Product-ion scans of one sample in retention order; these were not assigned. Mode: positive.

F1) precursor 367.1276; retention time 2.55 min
145.0176 14
163.0280 17
189.0434 53
207.0534 46
225.0648 7
233.0685 84
251.0807 38
277.0948 100
321.1201 88
322.1263 11

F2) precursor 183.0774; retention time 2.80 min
100.9907 81
113.0358 12
117.0389 14
119.0018 30
126.0430 12
139.0515 28
143.0015 11
145.0169 100
161.0648 22
163.0269 51

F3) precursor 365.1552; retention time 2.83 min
233.0677 2
305.1563 46
306.1589 7
307.1581 3
347.1658 4
363.1630 100

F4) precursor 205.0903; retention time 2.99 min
100.9906 82
119.0012 24
126.0430 21
139.0518 32
143.0005 12
145.0167 100
161.0649 43
163.0270 65
183.0787 14
189.0430 53

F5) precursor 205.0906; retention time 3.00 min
100.9915 62
119.0015 31
139.0510 14
143.0001 13
145.0178 100
161.0658 31
163.0275 58
181.0369 13
183.0739 12
189.0440 44

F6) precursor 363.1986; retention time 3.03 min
361.1838 56
363.1987 100

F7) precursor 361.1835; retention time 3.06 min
361.1827 100

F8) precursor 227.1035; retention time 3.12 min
100.9909 49
119.0013 23
139.0507 36
145.0172 100
161.0645 61
163.0280 71
183.0782 26
189.0431 79
205.0899 19
207.0535 50

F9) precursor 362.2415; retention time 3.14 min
362.2414 100

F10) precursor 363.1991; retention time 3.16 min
362.2419 11
363.1989 100

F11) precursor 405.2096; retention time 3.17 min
405.2086 100

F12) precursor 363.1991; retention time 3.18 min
362.2407 18
363.1988 100

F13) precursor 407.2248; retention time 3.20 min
405.2098 100
407.2249 63

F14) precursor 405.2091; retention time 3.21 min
405.2089 100

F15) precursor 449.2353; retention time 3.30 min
177.0672 1
449.2357 100

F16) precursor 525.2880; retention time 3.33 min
271.1296 2
525.2894 100

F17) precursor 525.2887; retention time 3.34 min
271.1300 1
525.2893 100

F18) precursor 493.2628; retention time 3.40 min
491.3170 1
493.2617 100

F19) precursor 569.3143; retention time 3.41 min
293.1430 1
569.3154 100

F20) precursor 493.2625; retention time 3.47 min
491.3159 22
493.2628 100

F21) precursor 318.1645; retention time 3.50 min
145.0173 43
163.0271 35
189.0427 63
207.0540 42
233.0690 73
234.0716 26
251.0793 34
277.0942 41
315.6580 100
316.1585 31

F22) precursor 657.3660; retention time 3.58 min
657.3675 100
657.7094 1
657.7993 1

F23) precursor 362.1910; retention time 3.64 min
89.0600 12
133.0867 8
145.0171 7
189.0434 8
207.0533 5
233.0694 12
277.0954 7
359.6830 21
360.1829 7
362.1907 100

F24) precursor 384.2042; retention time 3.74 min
89.0591 7
133.0869 3
145.0155 2
177.1107 4
233.0682 7
251.0800 3
277.0951 2
381.1944 4
381.6966 6
384.2044 100

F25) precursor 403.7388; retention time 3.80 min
89.0592 100
133.0865 70
177.1119 59
189.0424 42
196.0867 41
207.0527 47
233.0711 75
251.0789 56
277.0969 72
381.1935 44

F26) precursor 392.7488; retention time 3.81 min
87.0446 7
89.0589 100
90.0648 9
124.0803 11
131.0725 14
133.0857 92
149.0228 8
177.1105 33
303.1425 7
391.2309 12

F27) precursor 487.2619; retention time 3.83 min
89.0597 2
133.0851 3
277.0989 3
428.2296 5
437.2313 4
462.2426 3
484.2533 12
484.7542 9
485.2600 4
487.2614 100

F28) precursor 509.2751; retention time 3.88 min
89.0602 2
133.0874 2
349.1827 2
393.2096 2
437.2364 2
481.2586 2
506.2669 11
506.7690 6
507.2688 3
509.2749 100

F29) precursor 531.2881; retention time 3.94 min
89.0599 4
133.0851 3
349.1815 1
437.2335 2
472.2568 3
481.2620 2
528.2795 9
528.7801 8
529.2831 3
531.2874 100

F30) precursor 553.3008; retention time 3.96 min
89.0603 2
133.0850 1
393.2063 1
437.2350 1
481.2614 1
525.2880 1
550.2917 6
550.7950 5
551.2956 2
553.3008 100

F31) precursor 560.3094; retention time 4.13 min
89.0598 2
133.0865 2
144.0762 1
166.0904 1
177.1113 2
178.1115 1
557.2995 2
557.7999 2
558.2973 1
560.3090 100

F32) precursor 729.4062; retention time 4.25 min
89.0596 2
133.0852 3
177.1125 2
525.2856 1
569.3138 1
613.3429 1
726.3986 4
726.8995 2
727.4053 1
729.4060 100

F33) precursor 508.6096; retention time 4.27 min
89.0603 7
133.0849 5
177.1117 4
233.0693 4
277.0959 4
481.2643 3
493.2640 4
506.6027 23
506.9386 17
508.6089 100

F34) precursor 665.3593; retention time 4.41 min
89.0586 6
133.0843 8
177.1106 3
393.2057 3
481.2589 4
525.2847 5
569.3094 5
663.3549 19
663.6870 20
665.3591 100

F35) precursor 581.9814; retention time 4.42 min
89.0589 34
133.0838 42
144.0742 9
177.1103 23
437.2316 8
481.2567 8
569.3069 13
579.9716 22
580.3083 13
581.9784 100

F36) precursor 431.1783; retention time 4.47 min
124.9373 16
185.1145 4
186.1176 1
287.0628 13
288.0671 2
431.1781 100

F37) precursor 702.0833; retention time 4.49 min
87.0439 15
89.0595 64
101.0599 16
124.0804 10
133.0860 100
145.0840 21
175.0957 10
177.1113 36
431.1765 24
644.0182 17

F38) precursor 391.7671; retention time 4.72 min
149.0210 12
151.0397 17
229.1441 38
360.1409 13
389.1750 100

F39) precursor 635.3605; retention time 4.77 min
199.1292 5
284.1611 4
301.1887 2
302.1872 2
448.2210 4
449.2097 2
632.3577 4
633.3495 4
633.4015 20
635.3629 100

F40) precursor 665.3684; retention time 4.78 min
622.0281 2
662.3589 5
663.3559 4
665.3721 100

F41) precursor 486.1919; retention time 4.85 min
137.1319 35
143.1056 25
149.0222 100
166.0497 14
171.0045 16
204.9810 11
265.0841 29
302.1798 12
352.0128 18
388.0353 32

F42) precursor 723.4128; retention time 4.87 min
177.1130 2
199.1317 12
200.1336 2
215.1284 4
711.4134 2
720.4119 2
723.4157 100

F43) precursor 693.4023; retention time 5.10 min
133.0686 3
213.1524 5
691.3887 3
693.4025 100

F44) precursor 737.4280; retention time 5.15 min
213.1492 8
351.2037 18
352.2118 6
413.1777 17
414.0997 4
414.1737 3
431.1930 4
695.3802 11
696.3932 4
737.4321 100

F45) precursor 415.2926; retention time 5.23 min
386.1608 1
415.2927 100

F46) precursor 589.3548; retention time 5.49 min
558.0190 6
589.3567 100

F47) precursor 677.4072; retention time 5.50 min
675.0387 3
677.4073 100

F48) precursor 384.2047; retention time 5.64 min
95.0869 7
121.0280 10
137.1319 21
148.0390 20
149.0232 100
150.0266 12
154.1579 7
165.0677 7
166.0498 18
284.1641 20

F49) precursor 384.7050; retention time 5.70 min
95.0847 9
137.1325 22
148.0386 18
149.0232 100
150.0283 16
166.0487 29
225.1067 8
284.1660 34
285.1656 7
302.1780 5

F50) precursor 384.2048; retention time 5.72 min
81.0704 6
121.0274 6
133.0291 7
137.1306 11
148.0394 23
149.0229 100
150.0258 10
166.0480 26
175.0156 11
284.1645 40

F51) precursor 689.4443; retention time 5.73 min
323.2578 11
686.4152 9
687.4269 9
689.4442 100

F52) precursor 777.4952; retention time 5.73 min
133.0856 1
319.2301 2
323.2590 7
325.2656 1
745.4473 1
746.4457 1
774.4675 4
775.4780 5
777.4978 100

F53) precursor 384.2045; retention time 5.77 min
81.0691 7
95.0863 11
121.0302 11
137.1315 19
148.0379 16
149.0228 100
150.0251 8
165.0650 7
166.0508 11
284.1680 13

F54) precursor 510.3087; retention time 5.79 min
279.2307 4
323.2591 14
508.2893 11
508.7929 6
510.3081 100

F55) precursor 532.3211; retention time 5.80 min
133.0880 5
279.2305 5
323.2576 17
324.2671 4
419.2271 3
530.3064 19
530.8079 5
532.3209 100

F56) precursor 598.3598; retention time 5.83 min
109.1009 5
113.0940 4
323.2565 14
448.2263 4
583.3666 4
595.3478 4
595.8714 4
596.3450 9
596.8524 5
598.3594 100

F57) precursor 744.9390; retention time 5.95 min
89.0596 8
133.0847 14
199.1327 9
277.2167 11
687.3855 26
687.8916 27
688.3776 11
723.4359 8
744.9336 100

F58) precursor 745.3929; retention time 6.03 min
723.3990 1
745.3934 100

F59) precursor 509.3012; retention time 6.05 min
277.2180 6
295.2292 8
339.2487 5
509.3019 100

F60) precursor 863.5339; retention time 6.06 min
323.2634 10
859.4990 7
860.4956 10
861.5165 13
863.5333 100

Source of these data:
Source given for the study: Marine Sediment
MS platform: impact
Extract: 50% methanol
Method: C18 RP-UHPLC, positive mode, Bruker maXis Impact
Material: marine reef sediment
Study: SEED Sediment Samples Dec 2018
Accession: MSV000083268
